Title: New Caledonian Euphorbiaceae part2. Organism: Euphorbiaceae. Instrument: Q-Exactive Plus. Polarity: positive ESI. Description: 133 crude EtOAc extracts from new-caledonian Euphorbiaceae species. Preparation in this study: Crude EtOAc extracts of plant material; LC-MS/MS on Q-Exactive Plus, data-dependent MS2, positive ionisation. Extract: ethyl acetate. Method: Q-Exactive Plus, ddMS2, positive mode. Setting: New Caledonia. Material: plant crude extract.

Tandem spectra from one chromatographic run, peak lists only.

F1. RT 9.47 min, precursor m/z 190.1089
# 40-100%
107.0608; 148.0869; 149.0820; 190.1082
# 10-40%
66.0344; 67.0297; 80.0501; 95.0608; 107.0858; 108.0561; 109.0764; 110.0716; 122.0715; 133.1012; 150.0905; 163.0975; 167.0069; 173.0820

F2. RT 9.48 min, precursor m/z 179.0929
# 40-100%
56.0138; 137.0821
# 10-40%
95.0607; 97.0400; 110.0716; 136.0867; 138.1024; 162.1022; 179.0928
# 0-10%
68.0501; 96.0560; 97.0765; 112.0869; 120.0558; 121.0762; 137.1056; 161.0822

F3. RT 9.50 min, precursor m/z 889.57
# 40-100%
531.2389; 532.2419; 560.2368
# 10-40%
485.2323; 486.2397; 503.2431; 504.2477; 515.2429; 516.2470; 522.2617; 533.2452; 549.2471; 550.2521; 559.2335; 561.2401; 591.2592; 592.2629; 610.2740

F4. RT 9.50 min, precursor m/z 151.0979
# 40-100%
110.0716; 111.0794; 151.0976
# 10-40%
68.0501; 109.0765; 124.0870; 134.0712
# 0-10%
67.0297; 68.0330; 69.0453; 82.0656; 83.0608; 84.0561; 93.0452; 95.0607; 97.0764; 135.0916

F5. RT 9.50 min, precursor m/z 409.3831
# 40-100%
81.0704; 83.0860; 95.0859; 109.1014; 137.1325
# 10-40%
57.0705; 69.0705; 93.0704; 107.0859; 121.1013; 123.1169; 133.1011; 135.1168; 147.1172; 149.1324; 161.1320; 163.1477; 203.1789

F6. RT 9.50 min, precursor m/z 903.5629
# 40-100%
503.2441; 521.2552; 537.2498; 538.2567; 565.2443
# 10-40%
465.2290; 493.2621; 504.2484; 539.2608; 547.2332; 566.2476; 581.2762; 607.2549
# 0-10%
89.0602; 466.2358; 548.2393; 579.2590; 625.2648

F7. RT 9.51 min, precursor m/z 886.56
# 40-100%
503.2438; 531.2389; 559.2335
# 10-40%
475.2098; 485.2334; 515.2441; 521.2587; 547.2331; 548.2398; 549.2494; 591.2599; 609.2702
# 0-10%
459.2149; 501.2290; 513.2290; 541.2231; 579.2596; 607.2553

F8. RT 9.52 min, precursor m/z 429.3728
# 40-100%
165.0910
# 10-40%
57.0706; 71.0862; 149.0961; 163.1117; 177.0909; 191.1066; 205.1223
# 0-10%
69.0705; 81.0704; 85.1017; 95.0859; 109.1016; 166.0941; 175.1118; 201.1274; 219.1381

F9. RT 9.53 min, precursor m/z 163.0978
# 40-100%
54.0345; 81.0452; 122.0713; 136.0868; 163.0978
# 10-40%
95.0607; 113.9638
# 0-10%
72.9376; 82.0529; 97.0764; 107.0857; 121.0639; 121.0761; 123.0789; 140.0817; 146.0709

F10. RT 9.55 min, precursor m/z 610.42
# 40-100%
579.4045
# 10-40%
182.0575; 197.0809; 313.1068; 580.4081; 593.4200
# 0-10%
165.0914; 183.0654; 311.2942; 314.1142; 315.1230; 327.1223

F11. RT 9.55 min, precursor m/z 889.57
# 40-100%
531.2382; 532.2414; 560.2363
# 10-40%
485.2319; 486.2386; 503.2434; 504.2471; 515.2424; 516.2465; 533.2447; 549.2480; 550.2525; 551.2574; 559.2330; 561.2388; 591.2587; 592.2618; 610.2719

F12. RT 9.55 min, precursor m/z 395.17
# 40-100%
98.0966; 311.1165
# 10-40%
182.1536
# 0-10%
63.9958

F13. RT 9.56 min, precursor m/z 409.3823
# 40-100%
81.0703; 95.0858; 137.1323
# 10-40%
69.0704; 107.0855; 109.1013; 121.1011; 123.1167; 135.1167; 147.1164; 149.1324; 163.1476
# 0-10%
83.0859; 93.0701; 119.0855; 133.1011; 161.1327; 203.1792

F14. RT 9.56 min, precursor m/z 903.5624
# 40-100%
503.2435; 537.2490; 538.2557; 565.2435
# 10-40%
465.2275; 493.2609; 504.2461; 521.2543; 539.2602; 547.2329; 566.2479; 607.2543
# 0-10%
165.0908; 466.2350; 523.2327; 548.2393; 581.2754; 625.2640

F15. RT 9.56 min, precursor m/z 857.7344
# 40-100%
165.0908; 203.1063
# 10-40%
164.0830; 166.0941; 205.1221; 428.3639; 429.3695
# 0-10%
64.0315; 71.0860; 163.1113; 175.0748; 176.0829; 177.0908; 189.0908; 191.1060; 204.1108; 324.1345; 325.1424

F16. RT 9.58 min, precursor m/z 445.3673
# 40-100%
55.0549; 57.0706; 69.0704; 71.0861; 81.0704; 83.0859; 95.0859; 97.1016; 137.0597; 139.0753; 151.0751
# 10-40%
85.1017; 107.0857; 109.1012; 111.1173; 165.0552; 165.0909; 417.3710

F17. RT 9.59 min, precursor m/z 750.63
# 40-100%
750.6307
# 0-10%
465.3546

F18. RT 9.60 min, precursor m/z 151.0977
# 40-100%
110.0715; 111.0793; 151.0976
# 10-40%
109.0763; 124.0870; 134.0712
# 0-10%
67.0297; 68.0331; 68.0500; 69.0453; 82.0656; 83.0608; 84.0560; 95.0607; 95.0859; 97.0764; 110.0835; 135.0917

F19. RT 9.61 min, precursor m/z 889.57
# 40-100%
531.2393; 532.2422; 560.2371
# 10-40%
485.2328; 486.2400; 503.2441; 504.2478; 515.2435; 516.2473; 522.2617; 533.2453; 549.2477; 550.2532; 559.2329; 561.2400; 591.2592; 592.2639; 610.2728

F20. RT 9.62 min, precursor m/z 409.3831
# 40-100%
81.0704; 95.0859; 137.1325
# 10-40%
69.0706; 83.0860; 107.0859; 109.1014; 121.1014; 123.1170; 133.1013; 135.1169; 147.1169; 149.1325; 161.1324; 163.1479
# 0-10%
57.0707; 63.9995; 119.0860

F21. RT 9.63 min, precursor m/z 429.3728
# 40-100%
165.0909
# 10-40%
57.0706; 71.0861; 149.0961; 163.1116; 177.0910; 191.1065; 205.1221
# 0-10%
69.0704; 81.0704; 85.1017; 95.0857; 109.1015; 164.0831; 166.0942; 175.1119; 219.1378

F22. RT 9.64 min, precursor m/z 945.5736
# 40-100%
503.2439; 537.2495; 538.2560; 547.2335
# 10-40%
504.2477; 521.2548; 548.2375; 565.2447; 579.2591; 606.2469; 607.2547
# 0-10%
491.2071; 493.2600; 501.2260; 520.2444; 539.2609; 566.2459; 581.2734

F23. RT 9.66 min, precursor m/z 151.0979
# 40-100%
110.0716; 111.0794; 151.0976
# 10-40%
69.0453; 109.0764; 124.0870; 134.0712
# 0-10%
67.0297; 68.0331; 68.0500; 82.0657; 83.0608; 84.0561; 93.0450; 95.0607; 97.0762; 122.0712; 123.0917

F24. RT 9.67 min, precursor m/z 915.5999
# 40-100%
577.2804; 637.3014
# 10-40%
545.2537; 546.2621; 573.2498; 578.2844; 605.2751
# 0-10%
64.0877; 531.2374; 532.2431; 551.2614; 576.2737; 606.2770; 636.2963; 638.3048; 643.4544

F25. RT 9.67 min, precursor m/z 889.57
# 40-100%
531.2385; 532.2421; 560.2365
# 10-40%
485.2332; 486.2397; 503.2434; 504.2474; 515.2440; 516.2465; 533.2455; 549.2475; 550.2524; 551.2573; 559.2338; 561.2395; 591.2588; 592.2636; 610.2719

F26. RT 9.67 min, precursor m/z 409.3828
# 40-100%
81.0704; 95.0859; 109.1015; 137.1325
# 10-40%
69.0704; 107.0858; 121.1013; 123.1169; 133.1011; 135.1170; 147.1169; 149.1322; 161.1324
# 0-10%
67.0549; 105.0703; 119.0856; 163.1480; 175.1484

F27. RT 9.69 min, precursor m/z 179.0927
# 40-100%
56.0138; 137.0821
# 10-40%
95.0607; 97.0400; 110.0715; 136.0868; 138.1022; 162.1023; 179.0930
# 0-10%
68.0500; 96.0558; 97.0764; 111.0918; 112.0872; 120.0553; 121.0762; 137.1061; 161.0821

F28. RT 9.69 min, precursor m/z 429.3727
# 40-100%
165.0910
# 10-40%
57.0706; 71.0861; 149.0961; 163.1117; 177.0909; 191.1066; 205.1220
# 0-10%
63.8991; 81.0704; 85.1017; 95.0860; 109.1013; 164.0831; 166.0943; 175.1118; 219.1378

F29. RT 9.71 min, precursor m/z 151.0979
# 40-100%
110.0715; 111.0793; 151.0976
# 10-40%
109.0765; 124.0870; 134.0712
# 0-10%
67.0297; 68.0331; 68.0500; 69.0453; 82.0656; 83.0608; 84.0561; 95.0608; 97.0765; 135.0916

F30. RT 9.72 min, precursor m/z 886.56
# 40-100%
503.2440; 531.2388; 549.2493; 559.2335; 591.2596; 609.2701
# 10-40%
475.2105; 477.2247; 485.2332; 502.2356; 515.2441; 521.2588; 547.2332; 548.2401; 550.2566; 577.2446; 607.2546; 608.2611

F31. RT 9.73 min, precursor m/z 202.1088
# 40-100%
161.0822
# 10-40%
120.0559; 202.1089
# 0-10%
79.0297; 93.0452; 121.0639; 134.0715; 162.0885; 175.0982; 179.0927

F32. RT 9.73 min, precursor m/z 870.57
# 40-100%
533.2549; 593.2759
# 10-40%
459.2175; 592.2680
# 0-10%
460.2242; 519.2383; 531.2394; 532.2450

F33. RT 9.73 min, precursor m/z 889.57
# 40-100%
503.2438; 504.2480; 531.2391; 532.2423; 549.2479; 550.2532; 551.2577; 560.2372; 592.2632; 609.2694; 610.2736
# 10-40%
476.2147; 516.2476; 522.2619; 533.2463; 559.2338; 591.2594; 611.2761

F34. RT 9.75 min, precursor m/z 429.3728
# 40-100%
165.0912
# 10-40%
57.0707; 163.1118; 164.0833; 177.0913; 205.1226
# 0-10%
71.0862; 81.0705; 85.1017; 95.0860; 149.0961; 166.0946; 191.1066; 203.1066

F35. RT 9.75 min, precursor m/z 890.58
# 40-100%
503.2429; 504.2478; 505.2522; 522.2621; 532.2427; 533.2460; 549.2471; 550.2526; 551.2570; 560.2375; 561.2407; 592.2636; 593.2671; 610.2731; 611.2769
# 10-40%
476.2136; 516.2475; 523.2665

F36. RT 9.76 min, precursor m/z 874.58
# 40-100%
534.2585; 535.2617; 593.2738; 594.2786; 595.2823
# 10-40%
460.2221; 461.2267; 533.2551; 536.2642; 596.2854
# 0-10%
459.2173; 462.2336; 521.2460; 592.2685

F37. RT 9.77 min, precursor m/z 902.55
# 40-100%
491.2009; 503.2507; 519.2406; 565.2446
# 10-40%
492.2116; 499.2140; 501.2314; 517.2258; 518.2325; 529.2230; 531.2418; 537.2531; 547.2356; 563.2302; 564.2352; 592.2713; 607.2567; 623.2477

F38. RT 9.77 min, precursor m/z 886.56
# 40-100%
503.2450; 521.2596; 531.2396; 549.2500; 559.2343; 591.2606; 609.2708
# 10-40%
475.2120; 477.2261; 485.2345; 515.2450; 547.2341; 548.2410; 550.2571; 563.2657; 577.2454; 607.2549; 608.2625

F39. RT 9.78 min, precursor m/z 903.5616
# 40-100%
459.2180; 503.2499; 519.2418; 520.2449; 531.2404; 533.2596; 537.2538; 547.2344; 565.2452; 592.2700
# 10-40%
491.2009; 492.2021; 501.2306; 538.2594; 566.2492; 591.2628; 607.2568; 625.2666

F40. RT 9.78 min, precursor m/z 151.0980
# 40-100%
110.0718; 111.0796; 151.0979
# 10-40%
68.0502; 69.0455; 109.0767; 124.0873; 134.0715
# 0-10%
67.0298; 68.0332; 82.0658; 83.0610; 84.0563; 97.0766; 107.0610; 122.0716; 123.0922

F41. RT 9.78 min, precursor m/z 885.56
# 40-100%
503.2458; 547.2348
# 10-40%
475.2095; 501.2298; 521.2593; 534.2268; 548.2408; 549.2504; 579.2618; 607.2561; 608.2637
# 0-10%
477.2241; 491.2044; 502.2384; 519.2417; 520.2494; 535.2374; 606.2487

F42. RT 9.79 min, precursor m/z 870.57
# 40-100%
533.2568; 593.2780
# 10-40%
459.2193; 592.2701
# 0-10%
460.2258; 492.2540; 519.2407; 531.2415; 532.2469

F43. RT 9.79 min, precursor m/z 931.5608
# 40-100%
547.2360; 565.2476; 607.2573
# 10-40%
501.2311; 503.2487; 519.2438; 531.2415; 537.2529; 548.2408; 557.2200; 566.2515; 575.2313; 579.2644; 593.2418; 608.2616; 625.2681; 635.2515; 653.2648

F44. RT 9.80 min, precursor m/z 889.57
# 40-100%
503.2435; 504.2474; 531.2383; 532.2420; 549.2476; 550.2526; 551.2579; 560.2365; 592.2628; 609.2683; 610.2728
# 10-40%
476.2143; 516.2472; 522.2621; 533.2455; 559.2332; 591.2599; 611.2748

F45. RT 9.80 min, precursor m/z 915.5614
# 40-100%
531.2390; 549.2492; 577.2435; 591.2599; 609.2697
# 10-40%
459.2155; 475.2125; 503.2493; 532.2434; 535.2332; 548.2431; 550.2523; 578.2477; 592.2650; 608.2631; 610.2757; 637.2646
# 0-10%
559.2333

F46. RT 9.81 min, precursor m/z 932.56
# 40-100%
503.2479; 547.2333; 548.2375; 565.2455; 607.2547
# 10-40%
501.2311; 519.2405; 520.2458; 531.2404; 537.2523; 538.2546; 566.2482; 575.2298; 576.2320; 593.2383; 608.2563; 625.2643; 635.2500

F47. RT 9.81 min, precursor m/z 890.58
# 40-100%
504.2479; 505.2515; 522.2614; 532.2424; 533.2458; 549.2477; 550.2527; 551.2569; 560.2375; 561.2401; 592.2635; 593.2662; 610.2730; 611.2768
# 10-40%
503.2431; 516.2475; 523.2656; 552.2611

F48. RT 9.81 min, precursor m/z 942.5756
# 40-100%
459.2174; 475.2116; 503.2479; 519.2421; 531.2396; 533.2586; 535.2334; 547.2335; 549.2513; 579.2191; 591.2619; 592.2685; 607.2541; 608.2631
# 10-40%
460.2228; 532.2433; 548.2379; 563.2274

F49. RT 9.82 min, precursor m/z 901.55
# 40-100%
491.2001; 499.2135; 501.2335; 517.2253; 519.2415; 529.2236; 535.2377; 563.2285; 565.2457; 623.2498
# 10-40%
69.0705; 492.2131; 503.2419; 518.2335; 527.2083; 536.2421; 564.2351; 595.2565

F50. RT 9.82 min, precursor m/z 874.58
# 40-100%
534.2584; 535.2617; 594.2787; 595.2823
# 10-40%
460.2221; 461.2269; 533.2554; 536.2647; 593.2741; 596.2852
# 0-10%
459.2200; 462.2335; 493.2539; 520.2429; 521.2473; 592.2684

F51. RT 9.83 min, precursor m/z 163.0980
# 40-100%
54.0347; 81.0454; 122.0717; 136.0872; 163.0981
# 10-40%
95.0609; 113.9642
# 0-10%
72.9378; 80.0376; 82.0532; 97.0767; 121.0645; 121.0762; 123.0793; 140.0819; 146.0715

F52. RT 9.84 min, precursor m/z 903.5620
# 40-100%
459.2175; 503.2491; 519.2401; 520.2446; 531.2400; 533.2570; 537.2520; 565.2443; 566.2495; 592.2689
# 10-40%
460.2258; 491.1971; 492.2039; 501.2310; 547.2322; 591.2626; 597.2689; 625.2626

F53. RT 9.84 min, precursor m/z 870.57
# 40-100%
533.2548; 593.2758
# 10-40%
459.2175; 519.2386; 592.2679
# 0-10%
460.2243; 492.2523; 531.2393; 532.2458

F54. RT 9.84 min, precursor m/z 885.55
# 40-100%
503.2447; 547.2339
# 10-40%
475.2090; 501.2292; 548.2399; 549.2498; 579.2612; 607.2549; 608.2622
# 0-10%
491.2029; 502.2377; 519.2416; 520.2481; 521.2594; 534.2250; 535.2373; 575.2292; 606.2468

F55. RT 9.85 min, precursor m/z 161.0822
# 40-100%
120.0558; 121.0638; 161.0822
# 10-40%
68.0501; 79.0296; 93.0451; 134.0715
# 0-10%
67.0296; 80.0374; 92.0499; 95.0606; 96.0448; 107.0607; 108.0559; 111.0556; 119.0607; 133.0635; 138.0664

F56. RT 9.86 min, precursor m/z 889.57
# 40-100%
503.2438; 504.2486; 531.2393; 532.2427; 549.2482; 550.2535; 551.2581; 560.2372; 592.2637; 609.2703; 610.2742
# 10-40%
476.2141; 516.2477; 522.2626; 533.2468; 559.2336; 591.2600; 611.2765

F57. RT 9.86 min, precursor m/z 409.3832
# 40-100%
81.0705; 95.0860; 109.1015; 137.1327
# 10-40%
69.0706; 83.0860; 107.0860; 119.0857; 121.1014; 123.1171; 133.1013; 135.1170; 147.1174; 149.1326; 161.1326; 163.1486; 175.1485; 203.1804

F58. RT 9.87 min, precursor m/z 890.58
# 40-100%
504.2477; 505.2521; 532.2423; 533.2455; 549.2469; 550.2523; 551.2568; 560.2368; 561.2405; 592.2631; 593.2664; 610.2734; 611.2771
# 10-40%
477.2188; 503.2435; 516.2473; 522.2631; 552.2620

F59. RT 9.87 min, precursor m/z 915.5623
# 40-100%
531.2396; 549.2501; 577.2446; 608.2632; 609.2703
# 10-40%
475.2110; 476.2200; 503.2453; 532.2444; 535.2321; 548.2408; 550.2534; 559.2332; 578.2455; 591.2599; 592.2645; 610.2738; 637.2672

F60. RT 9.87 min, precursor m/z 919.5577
# 40-100%
475.2124; 535.2380; 547.2363; 549.2531; 607.2574; 608.2643
# 10-40%
69.0707; 267.1496; 503.2525; 519.2444; 521.2118; 536.2418; 548.2427; 563.2299; 579.2653; 581.2401; 613.2655; 641.2628

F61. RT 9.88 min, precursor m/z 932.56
# 40-100%
547.2353; 548.2390; 565.2442; 575.2294; 607.2560
# 10-40%
501.2321; 503.2525; 504.2541; 519.2441; 537.2539; 538.2572; 566.2480; 576.2313; 593.2400; 608.2593; 625.2661; 626.2687; 635.2502

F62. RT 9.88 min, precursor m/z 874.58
# 40-100%
534.2588; 535.2619; 593.2744; 594.2788; 595.2826
# 10-40%
460.2223; 461.2270; 533.2557; 536.2649; 596.2858
# 0-10%
459.2180; 462.2337; 520.2422; 521.2473; 592.2679

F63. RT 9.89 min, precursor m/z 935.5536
# 40-100%
491.2046; 519.2420; 565.2459; 623.2514
# 10-40%
69.0705; 253.1335; 267.1482; 492.2138; 493.2279; 501.2341; 503.2523; 535.2402; 537.2321; 551.2320; 563.2302; 564.2388; 566.2502; 595.2551

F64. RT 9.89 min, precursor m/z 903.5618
# 40-100%
503.2493; 519.2413; 520.2444; 531.2415; 533.2601; 537.2543; 547.2362; 565.2455; 592.2707
# 10-40%
459.2194; 491.2016; 492.2042; 501.2323; 564.2350; 566.2492; 591.2609; 607.2563; 625.2646

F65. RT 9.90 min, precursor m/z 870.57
# 40-100%
533.2554; 593.2765
# 10-40%
459.2180; 519.2393; 592.2686
# 0-10%
460.2250; 492.2531; 531.2397; 532.2461

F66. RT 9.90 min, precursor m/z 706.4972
# 40-100%
439.2037; 495.2666
# 10-40%
383.1414; 496.2698; 551.3293
# 0-10%
57.0701; 440.2077

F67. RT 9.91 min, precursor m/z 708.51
# 40-100%
439.2036; 495.2662; 496.2696
# 10-40%
383.1407; 440.2069; 497.2726; 551.3282
# 0-10%
57.0707; 384.1441; 441.2099; 552.3314

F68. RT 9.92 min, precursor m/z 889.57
# 40-100%
503.2437; 504.2480; 531.2389; 532.2418; 549.2485; 550.2531; 551.2577; 560.2369; 592.2635; 609.2690; 610.2737
# 10-40%
476.2128; 516.2475; 522.2612; 533.2460; 559.2333; 591.2607; 611.2760

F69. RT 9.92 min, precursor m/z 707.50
# 40-100%
439.2031; 495.2656; 496.2690
# 10-40%
383.1405; 440.2064; 551.3279
# 0-10%
57.0706; 552.3317

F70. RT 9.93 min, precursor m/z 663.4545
# 40-100%
383.1410; 439.2036; 495.2664
# 10-40%
57.0707; 440.2074; 496.2701
# 0-10%
327.0777; 384.1450

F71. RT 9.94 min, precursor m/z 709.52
# 40-100%
439.2030; 495.2655; 496.2691
# 10-40%
383.1404; 440.2064; 497.2721; 551.3280
# 0-10%
57.0707; 384.1440; 441.2094; 552.3319

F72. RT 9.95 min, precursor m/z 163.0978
# 40-100%
54.0345; 81.0452; 122.0714; 136.0869; 163.0977
# 10-40%
95.0607; 113.9639
# 0-10%
64.0760; 72.9377; 80.0373; 97.0765; 121.0639; 121.0762; 123.0802; 140.0818

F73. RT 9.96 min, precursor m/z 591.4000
# 40-100%
478.2742; 534.3369; 591.3972
# 10-40%
250.1006; 289.1360; 290.1400; 306.1632; 307.1663; 421.2084; 422.2115; 423.2062; 477.2711; 479.2707; 535.3335
# 0-10%
57.0706; 231.0981; 233.0741; 251.1030

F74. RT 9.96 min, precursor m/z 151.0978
# 40-100%
110.0715; 111.0793; 151.0976
# 10-40%
109.0765; 124.0870; 134.0713
# 0-10%
67.0297; 68.0500; 69.0453; 82.0656; 83.0609; 84.0561; 95.0606; 122.0715; 135.0916
